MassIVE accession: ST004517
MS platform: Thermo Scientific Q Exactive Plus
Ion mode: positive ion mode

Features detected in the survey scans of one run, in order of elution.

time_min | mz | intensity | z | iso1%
3.72 | 100.1121 | 4.8e5 | - | -
3.83 | 247.1114 | 5.2e5 | - | -
3.84 | 247.1289 | 1.6e6 | 1 | 10
3.85 | 232.1545 | 4.6e5 | 1 | 11
3.90 | 162.0550 | 1.2e6 | 1 | 7
3.95 | 113.9638 | 1.4e6 | - | -
3.97 | 105.0699 | 2.2e6 | 1 | 9
3.97 | 122.0965 | 1.4e6 | 1 | 8
4.00 | 181.0973 | 4.5e5 | 1 | 9
4.06 | 113.9639 | 1.4e6 | - | -
4.07 | 231.1705 | 3.3e6 | 1 | 11
4.07 | 187.1441 | 2.4e6 | 1 | 9
4.13 | 148.1122 | 6.5e5 | 1 | 9
4.17 | 301.1508 | 2.9e6 | 1 | 12
4.18 | 388.1827 | 4.7e5 | 1 | 19
4.21 | 190.1075 | 1.4e6 | 1 | 8
4.22 | 181.0973 | 4.5e5 | 1 | 9
4.24 | 229.1189 | 6.3e5 | 1 | 12
4.26 | 113.9638 | 1.4e6 | - | -
4.27 | 167.0565 | 4.8e5 | - | -
4.33 | 298.1861 | 3.8e6 | 1 | 13
4.33 | 235.1177 | 3.2e6 | 1 | 9
4.33 | 270.1547 | 3.1e6 | 1 | 10
4.33 | 187.1806 | 2.1e6 | 1 | 9
4.33 | 86.0965 | 9.2e5 | - | -
4.42 | 474.1729 | 1.6e6 | 1 | 19
4.42 | 296.1354 | 1.1e6 | 1 | 13
4.45 | 267.1703 | 4.3e6 | 1 | 14
4.47 | 261.1309 | 1.1e6 | 1 | 9
4.47 | 133.0859 | 5.1e5 | - | -
4.47 | 270.1911 | 4.6e5 | - | -
4.48 | 113.9637 | 1.4e6 | 1 | 3
4.51 | 206.0448 | 5.3e5 | - | -
4.52 | 118.0863 | 3.1e6 | - | -
4.54 | 146.0600 | 3.3e6 | 1 | 7
4.54 | 159.0918 | 2.9e6 | 1 | 10
4.54 | 144.0808 | 2.0e6 | 1 | 8
4.54 | 118.0651 | 1.7e6 | 1 | 10
4.54 | 132.0808 | 1.6e6 | - | -
4.54 | 130.0650 | 1.3e6 | - | -
4.54 | 206.0952 | 1.1e6 | - | -
4.54 | 227.0792 | 6.8e5 | 1 | 9
4.54 | 170.0601 | 6.5e5 | - | -
4.54 | 117.0571 | 5.1e5 | - | -
4.54 | 143.0727 | 5.0e5 | - | -
4.54 | 433.2444 | 5.0e5 | 1 | 23
4.55 | 298.1861 | 2.5e6 | 1 | 14
4.55 | 275.1101 | 1.9e6 | 1 | 12
4.55 | 86.0966 | 9.0e5 | - | -
4.55 | 481.2753 | 6.7e5 | 1 | 25
4.55 | 459.2559 | 6.0e5 | - | -
4.58 | 116.0706 | 1.7e6 | 1 | 5
4.59 | 132.1019 | 1.5e6 | - | -
4.59 | 457.3020 | 5.6e5 | 1 | 24
4.61 | 237.1235 | 5.9e5 | 1 | 14
4.64 | 209.1385 | 3.2e6 | 1 | 10
4.64 | 316.1968 | 1.3e6 | 1 | 13
4.64 | 254.1964 | 1.0e6 | 1 | 12
4.66 | 187.1806 | 1.1e6 | 1 | 8
4.67 | 139.1231 | 1.5e6 | 1 | 8
4.67 | 122.0965 | 1.3e6 | 1 | 8
4.68 | 183.1130 | 1.2e6 | 1 | 9
4.68 | 281.1134 | 8.4e5 | 1 | 15
4.69 | 326.0378 | 1.1e6 | 1 | 10
4.69 | 218.1391 | 8.7e5 | 1 | 9
4.69 | 290.1530 | 7.5e5 | 2 | 21
4.74 | 187.1443 | 5.7e5 | 1 | 10
4.79 | 249.1236 | 1.2e6 | 1 | 15
4.83 | 231.1706 | 2.1e6 | 1 | 10
4.84 | 221.1651 | 1.1e6 | 1 | 14
4.86 | 240.1444 | 1.2e6 | 1 | 9
4.87 | 234.1339 | 3.3e6 | 1 | 10
4.87 | 223.1179 | 1.3e6 | 1 | 8
4.87 | 113.9640 | 1.2e6 | 1 | 2
4.87 | 268.1757 | 7.9e5 | 1 | 10
4.89 | 229.1186 | 1.5e6 | 1 | 10
4.89 | 190.0500 | 1.4e6 | 1 | 11
4.92 | 201.1599 | 2.2e6 | 1 | 10
4.92 | 302.1348 | 6.7e5 | 1 | 12
4.96 | 342.2124 | 3.1e6 | 1 | 15
4.96 | 279.1441 | 1.3e6 | 1 | 14
4.97 | 372.1876 | 5.1e5 | 1 | 20
5.04 | 113.9639 | 1.3e6 | - | -
5.04 | 305.1572 | 1.1e6 | 1 | 11
5.04 | 295.1655 | 5.1e5 | 1 | 18
5.10 | 197.1286 | 4.7e5 | - | -
5.10 | 453.1505 | 1.7e6 | 1 | 22
5.10 | 291.0977 | 9.4e5 | 1 | 13
5.10 | 470.1770 | 6.6e5 | 1 | 28
5.12 | 229.1262 | 4.8e5 | 2 | 26
5.13 | 342.2124 | 3.4e6 | 1 | 16
5.13 | 297.1546 | 2.9e6 | 1 | 13
5.13 | 360.2228 | 1.6e6 | 1 | 14
5.13 | 113.9639 | 1.3e6 | 1 | 2
5.13 | 89.0598 | 6.0e5 | - | -
5.13 | 319.1365 | 5.9e5 | - | -
5.13 | 319.1514 | 5.2e5 | - | -
5.14 | 265.1548 | 1.3e6 | 1 | 14
5.15 | 183.1130 | 5.4e5 | - | -
5.16 | 254.1235 | 6.2e5 | 1 | 9
5.18 | 282.1548 | 7.3e5 | - | -
5.24 | 115.0947 | 3.6e6 | 1 | 3
5.24 | 328.1602 | 6.1e5 | - | -
5.25 | 253.1646 | 4.2e6 | 1 | 12
5.25 | 270.1912 | 2.0e6 | 1 | 11
5.25 | 298.2225 | 1.3e6 | 1 | 13
5.29 | 245.1862 | 3.0e6 | 1 | 12
5.29 | 227.1756 | 5.5e5 | - | -
5.30 | 192.0656 | 6.6e5 | 1 | 10
5.34 | 162.0551 | 2.5e6 | 1 | 9
5.34 | 269.1134 | 1.0e6 | 1 | 12
5.34 | 230.0427 | 5.3e5 | 1 | 11
5.34 | 190.0500 | 5.1e5 | - | -
5.36 | 243.1342 | 9.4e5 | 1 | 10
5.37 | 246.1702 | 9.3e5 | 1 | 12
5.42 | 91.0542 | 4.7e5 | - | -
5.43 | 295.1655 | 1.7e6 | 1 | 17
5.43 | 318.1563 | 1.5e6 | 1 | 14
5.43 | 323.1702 | 7.5e5 | 1 | 17
5.43 | 217.0975 | 5.2e5 | - | -
5.47 | 236.0954 | 1.7e6 | 1 | 9
5.47 | 223.1543 | 5.5e5 | - | -
5.48 | 298.1499 | 5.1e5 | 1 | 11
5.49 | 349.1833 | 1.3e6 | 1 | 15
5.50 | 107.0492 | 6.4e5 | - | -
5.52 | 407.2389 | 1.5e6 | 1 | 19
5.52 | 404.2491 | 1.4e6 | 1 | 17
5.52 | 219.1131 | 6.7e5 | 1 | 14
5.52 | 149.0234 | 5.4e5 | 1 | 8
5.54 | 372.1865 | 4.9e5 | - | -
5.56 | 284.1706 | 3.8e6 | 1 | 12
5.56 | 267.1441 | 1.1e6 | 1 | 10
5.56 | 312.2018 | 8.6e5 | 1 | 12
5.56 | 239.1491 | 6.3e5 | 1 | 10
5.56 | 265.1549 | 6.4e5 | 1 | 16
5.59 | 386.2385 | 2.0e6 | 1 | 18
5.59 | 341.1808 | 1.7e6 | 1 | 14
5.60 | 245.1862 | 2.6e6 | 1 | 12
5.61 | 153.1388 | 9.9e5 | 1 | 9
5.61 | 197.1286 | 5.9e5 | - | -
5.61 | 318.2025 | 5.3e5 | 1 | 17
5.66 | 225.1237 | 3.4e6 | 1 | 12
5.67 | 306.1186 | 4.7e5 | 1 | 14
5.70 | 393.1518 | 8.2e5 | 1 | 15
5.71 | 318.1913 | 1.1e6 | 1 | 15
5.71 | 158.0967 | 8.4e5 | 1 | 10
5.71 | 214.0863 | 4.7e5 | 1 | 12
5.72 | 297.1911 | 1.8e6 | 1 | 14
5.72 | 342.2489 | 5.2e5 | 1 | 20
5.73 | 215.1758 | 5.5e5 | 1 | 12
5.76 | 277.1584 | 5.1e5 | 1 | 11
5.77 | 289.2125 | 4.5e5 | 1 | 13
5.84 | 193.1436 | 1.0e6 | 1 | 9
5.84 | 367.1966 | 7.6e5 | 1 | 18
5.84 | 298.1499 | 5.9e5 | - | -
5.85 | 202.1390 | 1.5e6 | 2 | 24
5.86 | 416.2854 | 3.8e6 | 1 | 17
5.86 | 448.2754 | 1.1e6 | 1 | 20
5.86 | 393.2095 | 8.2e5 | 1 | 16
5.88 | 113.9639 | 1.3e6 | 1 | 3
5.88 | 633.8199 | 6.1e5 | 2 | 62
5.92 | 377.1459 | 2.8e6 | 1 | 18
5.96 | 416.2128 | 7.3e5 | 1 | 17
5.97 | 303.1917 | 1.4e6 | 1 | 14
5.98 | 430.2650 | 1.3e6 | 1 | 19
5.98 | 385.2071 | 1.2e6 | 1 | 15
5.99 | 269.1750 | 3.5e6 | 1 | 15
6.01 | 231.1132 | 3.3e6 | 1 | 14
6.01 | 180.1022 | 1.3e6 | 1 | 10
6.02 | 245.1863 | 2.4e6 | 1 | 12
6.02 | 245.0959 | 7.9e5 | 1 | 12
6.03 | 118.0863 | 2.5e6 | - | -
6.03 | 321.1812 | 4.5e5 | 1 | 20
6.05 | 342.1762 | 6.3e5 | 1 | 14
6.07 | 311.1702 | 9.7e5 | 1 | 14
6.07 | 356.2281 | 6.3e5 | 1 | 13
6.07 | 314.2175 | 4.6e5 | 1 | 12
6.08 | 267.1805 | 6.6e5 | 1 | 11
6.09 | 296.1706 | 6.8e5 | 1 | 11
6.11 | 204.1144 | 7.0e5 | 2 | 18
6.12 | 341.2172 | 8.1e5 | 1 | 15
6.13 | 298.1864 | 6.6e5 | 1 | 13
6.14 | 123.0441 | 6.1e5 | 1 | 8
6.18 | 492.3015 | 1.2e6 | 1 | 22
6.18 | 411.2227 | 6.3e5 | 1 | 17
6.19 | 460.3117 | 3.4e6 | 1 | 20
6.19 | 437.2358 | 8.2e5 | 1 | 22
6.20 | 202.1390 | 1.8e6 | 2 | 20
6.22 | 279.1705 | 1.4e6 | 1 | 16
6.23 | 159.0442 | 6.7e5 | 1 | 12
6.30 | 460.2389 | 7.5e5 | - | -
6.30 | 337.1760 | 5.4e5 | 1 | 18
6.31 | 429.2332 | 1.1e6 | 1 | 19
6.33 | 323.1603 | 1.1e6 | 1 | 17
6.33 | 474.2909 | 8.5e5 | - | -
6.33 | 347.1238 | 9.5e5 | 1 | 16
6.35 | 342.1761 | 6.7e5 | 1 | 13
6.38 | 192.0656 | 1.1e6 | 1 | 11
6.39 | 184.0970 | 1.1e6 | 1 | 10
6.39 | 146.0602 | 7.0e5 | - | -
